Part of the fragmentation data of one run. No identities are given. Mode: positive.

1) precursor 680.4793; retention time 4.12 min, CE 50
major, >30% at m/z 137.4870 171.3082 187.8848 553.8640.

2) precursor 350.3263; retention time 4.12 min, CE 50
major, >30% at m/z 102.9344 122.0536 347.8148.

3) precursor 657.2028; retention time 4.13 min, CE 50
major, >30% at m/z 83.6473 99.8024 104.5926 115.0348 174.1672 183.0000.

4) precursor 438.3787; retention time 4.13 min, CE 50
major, >30% at m/z 54.9091 89.0594 96.9165 114.9214 352.2610 378.0170 429.8575.

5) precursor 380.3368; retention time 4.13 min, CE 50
major, >30% at m/z 94.6496 106.5048 186.4647 322.7973.

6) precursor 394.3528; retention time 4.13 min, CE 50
major, >30% at m/z 89.0598 92.0154 134.0965 323.2551 394.3486.

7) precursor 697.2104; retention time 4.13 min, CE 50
major, >30% at m/z 497.1438 498.1489 557.1630 616.1791.
moderate, 5-30% at m/z 216.1303 337.3934 394.9381 471.1758 483.1283.

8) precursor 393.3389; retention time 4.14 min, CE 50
major, >30% at m/z 322.2521.
moderate, 5-30% at m/z 94.8923 250.1600 251.1689.

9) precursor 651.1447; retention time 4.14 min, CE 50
major, >30% at m/z 482.1197 483.1259 497.1413 498.1486 557.1671 615.1699.
moderate, 5-30% at m/z 129.0233 294.1580 313.9014 325.8468 467.0978 468.1037 481.1112 541.1324 542.1414 555.1504 556.1559 592.1364 600.1467 616.1746 651.1496.

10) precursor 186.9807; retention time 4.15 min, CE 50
major, >30% at m/z 50.9679 58.9333 88.0217 91.9702 102.0119 136.9784 140.1819.

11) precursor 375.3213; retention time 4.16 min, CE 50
major, >30% at m/z 69.5814 79.7703 102.3019 222.2942.

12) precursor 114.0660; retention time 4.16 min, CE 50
major, >30% at m/z 44.0495 114.0664.

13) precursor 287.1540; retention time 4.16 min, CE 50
major, >30% at m/z 97.0048 177.0679 180.0807.
moderate, 5-30% at m/z 54.9220 81.0702 111.0204 181.0887 232.9213.

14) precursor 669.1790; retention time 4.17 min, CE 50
major, >30% at m/z 302.3232 315.6706 367.7700 391.0027 557.1679 616.1805.

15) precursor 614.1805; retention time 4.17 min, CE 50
major, >30% at m/z 495.1464 496.1547 555.1681 614.1804.
moderate, 5-30% at m/z 480.1247 481.1313.
minor, <5% at m/z 74.9752 466.1054 479.1212.

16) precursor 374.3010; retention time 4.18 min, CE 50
major, >30% at m/z 83.0486 145.1909 191.2056 221.8692 259.9379.

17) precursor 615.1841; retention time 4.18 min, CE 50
major, >30% at m/z 496.1515 497.1570 556.1703 615.1833.
moderate, 5-30% at m/z 342.7602 481.1277 482.1324 483.1238 495.1465 498.1496 557.1608 568.5006.

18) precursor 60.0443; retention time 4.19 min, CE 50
major, >30% at m/z 43.0178 60.0443.
minor, <5% at m/z 42.0338.

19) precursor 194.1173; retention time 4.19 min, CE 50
major, >30% at m/z 58.0651 135.0441 194.1176.
moderate, 5-30% at m/z 107.0496.

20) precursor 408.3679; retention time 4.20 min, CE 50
major, >30% at m/z 77.6100 93.9658 151.7325 152.3366 206.7945 297.1645.

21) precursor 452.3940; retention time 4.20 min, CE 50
major, >30% at m/z 51.4875 51.6873 76.8339 84.9635 89.0598 130.3927 136.4203 270.9134.

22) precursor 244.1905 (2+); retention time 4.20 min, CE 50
major, >30% at m/z 53.8487 53.8824 57.4464 79.0493 89.5052 101.9414 240.1893 375.7258.

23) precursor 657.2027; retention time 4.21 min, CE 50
major, >30% at m/z 89.2791 370.9980 517.8492.

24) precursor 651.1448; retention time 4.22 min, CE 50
major, >30% at m/z 482.1178 483.1252 497.1424 498.1502 542.1396 557.1618 615.1674.
moderate, 5-30% at m/z 82.1057 183.0688 217.2417 467.0873 468.1029 481.1104 496.1350 541.1333 555.1517 556.1572 592.1335 613.2122 616.1774 651.1401.

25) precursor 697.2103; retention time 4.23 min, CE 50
major, >30% at m/z 497.1441 498.1525 557.1632 616.1786.
moderate, 5-30% at m/z 107.8512 372.1226 450.3936 483.1294 617.1826 631.8921.

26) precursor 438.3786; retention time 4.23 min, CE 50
major, >30% at m/z 55.0594 67.1621 67.7066 89.0600 101.4241 133.0860 220.3865.

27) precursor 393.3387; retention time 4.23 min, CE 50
major, >30% at m/z 322.2533.
moderate, 5-30% at m/z 63.8071 74.1998 88.3360 105.7307 128.5512 154.0678 251.1675.

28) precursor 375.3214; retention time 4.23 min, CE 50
major, >30% at m/z 52.8486 69.3736 70.6484 72.9805 102.6592 139.1387 193.6948 254.1800.

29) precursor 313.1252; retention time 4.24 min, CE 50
major, >30% at m/z 66.3025 95.2831 188.1401 210.8195.

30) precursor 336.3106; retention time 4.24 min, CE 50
major, >30% at m/z 111.9176 237.9138 277.1064 315.3422 317.1152.

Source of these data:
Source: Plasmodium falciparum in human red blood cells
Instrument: Thermo Orbitrap Exploris 240
Material: red blood cells
Time: 12 h
Treatment: vehicle (DMSO)
Strain: PfD7-GFP
Health: infected
Sample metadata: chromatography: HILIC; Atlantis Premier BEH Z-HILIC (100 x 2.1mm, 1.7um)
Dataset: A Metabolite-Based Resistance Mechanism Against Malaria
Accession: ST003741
